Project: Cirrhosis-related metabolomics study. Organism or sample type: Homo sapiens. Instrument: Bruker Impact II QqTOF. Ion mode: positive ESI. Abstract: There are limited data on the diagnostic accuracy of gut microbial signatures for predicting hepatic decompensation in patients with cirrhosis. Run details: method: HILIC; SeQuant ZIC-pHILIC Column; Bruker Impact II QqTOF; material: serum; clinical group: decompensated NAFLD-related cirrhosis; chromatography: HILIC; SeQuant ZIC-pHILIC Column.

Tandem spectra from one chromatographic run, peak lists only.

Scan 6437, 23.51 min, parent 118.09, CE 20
MZ | rel. int.
72.09 | 535
118.09 | 1000

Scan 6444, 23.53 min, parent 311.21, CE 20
MZ | rel. int.
311.21 | 1000

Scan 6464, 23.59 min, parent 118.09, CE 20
MZ | rel. int.
118.09 | 1000

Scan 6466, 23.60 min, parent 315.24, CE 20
MZ | rel. int.
315.24 | 1000

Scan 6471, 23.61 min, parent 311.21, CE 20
MZ | rel. int.
311.21 | 1000

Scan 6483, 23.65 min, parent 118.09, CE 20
MZ | rel. int.
118.09 | 1000

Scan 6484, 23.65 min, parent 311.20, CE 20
MZ | rel. int.
311.21 | 1000

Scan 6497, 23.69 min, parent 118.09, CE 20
MZ | rel. int.
118.09 | 1000

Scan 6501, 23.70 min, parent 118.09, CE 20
MZ | rel. int.
118.09 | 1000

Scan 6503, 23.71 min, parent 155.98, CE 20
MZ | rel. int.
98.98 | 1000

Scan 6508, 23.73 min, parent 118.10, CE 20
MZ | rel. int.
118.09 | 1000

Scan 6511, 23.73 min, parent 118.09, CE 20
MZ | rel. int.
72.09 | 419
118.09 | 1000

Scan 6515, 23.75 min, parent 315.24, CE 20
MZ | rel. int.
315.24 | 1000

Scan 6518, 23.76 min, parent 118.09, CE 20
MZ | rel. int.
118.09 | 1000

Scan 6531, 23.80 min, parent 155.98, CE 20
MZ | rel. int.
98.98 | 1000

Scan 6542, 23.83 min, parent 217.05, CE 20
MZ | rel. int.
98.98 | 1000

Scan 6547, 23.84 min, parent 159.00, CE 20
MZ | rel. int.
98.98 | 1000

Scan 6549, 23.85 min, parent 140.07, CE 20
MZ | rel. int.
83.02 | 1000

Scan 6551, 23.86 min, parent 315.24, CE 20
MZ | rel. int.
315.24 | 1000

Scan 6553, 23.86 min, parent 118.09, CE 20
MZ | rel. int.
118.09 | 1000

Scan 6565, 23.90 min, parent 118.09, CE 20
MZ | rel. int.
118.09 | 1000

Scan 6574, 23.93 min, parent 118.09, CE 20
MZ | rel. int.
118.09 | 1000

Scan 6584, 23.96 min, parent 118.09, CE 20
MZ | rel. int.
118.09 | 1000

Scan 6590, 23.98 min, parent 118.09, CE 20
MZ | rel. int.
118.09 | 1000

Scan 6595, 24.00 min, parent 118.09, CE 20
MZ | rel. int.
118.09 | 1000

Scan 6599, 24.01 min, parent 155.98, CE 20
MZ | rel. int.
98.98 | 1000

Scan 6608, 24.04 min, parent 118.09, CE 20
MZ | rel. int.
118.09 | 1000

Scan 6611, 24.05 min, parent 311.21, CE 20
MZ | rel. int.
311.21 | 1000

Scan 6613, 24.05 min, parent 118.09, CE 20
MZ | rel. int.
72.09 | 390
118.09 | 1000

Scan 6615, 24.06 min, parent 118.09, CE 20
MZ | rel. int.
118.09 | 1000

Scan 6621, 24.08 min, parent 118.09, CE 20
MZ | rel. int.
118.09 | 1000

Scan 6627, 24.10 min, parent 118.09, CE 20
MZ | rel. int.
118.09 | 1000

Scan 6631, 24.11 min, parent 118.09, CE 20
MZ | rel. int.
118.09 | 1000

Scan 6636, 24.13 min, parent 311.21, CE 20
MZ | rel. int.
311.21 | 1000

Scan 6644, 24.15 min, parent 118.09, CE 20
MZ | rel. int.
118.09 | 1000

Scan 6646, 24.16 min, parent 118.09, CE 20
MZ | rel. int.
118.09 | 1000

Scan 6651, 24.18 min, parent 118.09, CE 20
MZ | rel. int.
118.09 | 1000

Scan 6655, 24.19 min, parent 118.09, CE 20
MZ | rel. int.
118.09 | 1000

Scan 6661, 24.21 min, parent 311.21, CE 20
MZ | rel. int.
311.20 | 1000

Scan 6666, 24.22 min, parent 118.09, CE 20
MZ | rel. int.
118.09 | 1000

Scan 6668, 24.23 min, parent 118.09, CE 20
MZ | rel. int.
118.09 | 1000

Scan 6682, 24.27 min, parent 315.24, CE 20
MZ | rel. int.
315.24 | 1000

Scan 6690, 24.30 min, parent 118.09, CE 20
MZ | rel. int.
118.09 | 1000

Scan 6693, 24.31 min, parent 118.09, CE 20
MZ | rel. int.
118.09 | 1000

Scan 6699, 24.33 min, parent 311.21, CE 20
MZ | rel. int.
311.21 | 1000

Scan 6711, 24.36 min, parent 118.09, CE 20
MZ | rel. int.
118.09 | 1000

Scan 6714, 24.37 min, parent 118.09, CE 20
MZ | rel. int.
118.09 | 1000

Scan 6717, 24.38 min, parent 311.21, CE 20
MZ | rel. int.
311.21 | 1000

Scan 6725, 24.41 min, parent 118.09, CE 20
MZ | rel. int.
118.09 | 1000

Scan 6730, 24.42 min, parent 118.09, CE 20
MZ | rel. int.
118.09 | 1000

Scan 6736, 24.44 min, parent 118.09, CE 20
MZ | rel. int.
118.09 | 1000

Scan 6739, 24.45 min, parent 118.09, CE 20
MZ | rel. int.
118.09 | 1000

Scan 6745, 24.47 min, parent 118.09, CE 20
MZ | rel. int.
118.09 | 1000

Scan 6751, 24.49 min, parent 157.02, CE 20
MZ | rel. int.
98.98 | 1000

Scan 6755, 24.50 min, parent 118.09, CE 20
MZ | rel. int.
118.09 | 1000

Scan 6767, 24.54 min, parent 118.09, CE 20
MZ | rel. int.
72.09 | 431
118.09 | 1000

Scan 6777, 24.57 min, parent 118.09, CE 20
MZ | rel. int.
118.09 | 1000

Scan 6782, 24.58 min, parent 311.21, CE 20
MZ | rel. int.
311.21 | 1000

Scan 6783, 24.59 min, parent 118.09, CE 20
MZ | rel. int.
118.09 | 1000

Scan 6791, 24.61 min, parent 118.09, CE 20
MZ | rel. int.
118.09 | 1000

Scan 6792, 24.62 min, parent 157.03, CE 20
MZ | rel. int.
98.98 | 1000

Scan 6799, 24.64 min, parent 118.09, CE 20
MZ | rel. int.
118.09 | 1000

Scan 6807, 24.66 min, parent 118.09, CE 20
MZ | rel. int.
118.09 | 1000

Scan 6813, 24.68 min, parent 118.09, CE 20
MZ | rel. int.
118.09 | 1000

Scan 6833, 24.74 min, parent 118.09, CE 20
MZ | rel. int.
118.09 | 1000

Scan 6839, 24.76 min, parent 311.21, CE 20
MZ | rel. int.
311.21 | 1000

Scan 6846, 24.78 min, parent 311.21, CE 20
MZ | rel. int.
311.21 | 1000

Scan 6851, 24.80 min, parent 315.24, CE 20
MZ | rel. int.
315.24 | 1000

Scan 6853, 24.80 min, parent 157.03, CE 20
MZ | rel. int.
98.98 | 1000

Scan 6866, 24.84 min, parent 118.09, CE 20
MZ | rel. int.
118.09 | 1000

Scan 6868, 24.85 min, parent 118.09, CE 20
MZ | rel. int.
118.09 | 1000

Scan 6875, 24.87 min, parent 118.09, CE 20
MZ | rel. int.
118.09 | 1000

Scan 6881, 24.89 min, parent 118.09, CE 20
MZ | rel. int.
118.09 | 1000

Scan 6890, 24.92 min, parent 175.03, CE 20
MZ | rel. int.
118.09 | 1000
